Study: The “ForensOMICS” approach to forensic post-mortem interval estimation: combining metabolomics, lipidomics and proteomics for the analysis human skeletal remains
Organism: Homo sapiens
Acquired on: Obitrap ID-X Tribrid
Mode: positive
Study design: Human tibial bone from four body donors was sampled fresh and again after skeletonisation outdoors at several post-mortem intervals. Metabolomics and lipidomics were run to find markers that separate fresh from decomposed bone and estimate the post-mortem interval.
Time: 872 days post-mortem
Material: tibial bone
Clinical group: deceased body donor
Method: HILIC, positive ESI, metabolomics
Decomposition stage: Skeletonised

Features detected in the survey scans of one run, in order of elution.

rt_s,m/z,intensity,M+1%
230,745.5841,5.4e4,-
230,754.4730,5.0e4,-
230,240.1699,4.9e4,-
230,186.1119,4.9e4,-
230,950.7234,4.9e4,-
230,701.5584,4.6e4,-
230,479.6425,4.6e4,-
230,318.2266,4.4e4,-
230,578.3688,4.3e4,-
232,126.0545,4.3e5,-
232,339.1909,7.2e4,-
233,288.2525,2.8e5,29
233,231.1332,1.3e5,-
233,308.2210,5.3e4,-
233,660.4827,3.7e5,-
233,904.6900,2.5e5,-
233,709.9450,1.8e5,-
233,344.2423,1.6e5,16
233,756.5320,1.6e5,-
233,538.0094,1.6e5,-
233,142.1222,1.4e5,-
233,392.1901,1.4e5,29
233,553.7235,1.3e5,-
233,800.5571,1.3e5,-
233,836.5868,1.3e5,-
233,843.5810,1.2e5,36
233,599.8796,1.1e5,-
233,536.4019,1.1e5,-
233,524.4507,1.1e5,-
233,512.4143,9.1e4,-
233,508.9930,9.0e4,-
233,305.1560,8.3e4,-
233,822.5712,7.7e4,-
233,880.6119,7.3e4,-
233,556.4403,7.2e4,-
233,644.4563,6.9e4,-
233,789.6107,6.8e4,-
233,506.2596,6.6e4,-
233,716.4350,6.6e4,-
233,253.1151,6.2e4,-
233,373.1714,6.0e4,-
233,749.5384,5.4e4,-
233,627.4345,5.4e4,-
233,425.3103,5.3e4,-
233,213.1591,5.2e4,-
233,628.3816,5.2e4,-
233,287.1704,5.1e4,-
233,469.2921,5.1e4,-
233,222.1482,5.0e4,-
233,945.6491,5.0e4,128
233,567.6942,4.8e4,-
233,215.2112,4.8e4,-
233,641.5375,4.7e4,-
233,268.1533,4.6e4,-
233,382.2221,4.3e4,-
234,370.2081,1.4e5,-
234,218.1743,9.7e4,-
234,793.0612,9.1e4,-
234,180.1013,6.7e4,-
234,554.3917,5.4e4,-
234,437.2353,4.5e4,-
234,592.4179,1.8e5,-
234,567.0250,1.7e5,-
234,753.4690,1.6e5,83
234,721.5048,1.6e5,47
234,182.0805,1.3e5,-
234,775.9838,1.2e5,-
234,583.4078,1.1e5,-
234,594.9453,1.0e5,-
234,596.3759,9.4e4,-
234,309.1525,8.2e4,-
234,334.2214,7.8e4,-
234,612.7589,7.4e4,-
234,923.6354,7.4e4,-
234,622.3937,6.8e4,-
234,244.1283,6.5e4,-
234,784.4882,6.2e4,-
234,271.1643,6.0e4,-
234,225.0861,5.9e4,-
234,624.9549,5.8e4,-
234,902.6258,5.4e4,-
234,274.2732,5.3e4,-
234,296.1213,5.3e4,-
234,543.3382,5.3e4,-
234,494.3181,5.3e4,-
234,688.4826,5.0e4,-
234,353.1814,4.9e4,-
235,173.4588,1.1e5,-
235,209.0913,5.9e4,-
235,183.0758,6.1e4,-
235,701.5581,4.3e4,-
236,245.0946,1.4e5,-
236,181.0965,5.3e4,-
237,222.0841,3.0e5,9
237,269.1962,2.0e5,-
237,146.1170,7.5e4,-
237,200.1023,5.0e4,-
237,177.0240,4.5e4,-
237,115.0497,1.8e5,-
237,366.1744,1.6e5,-
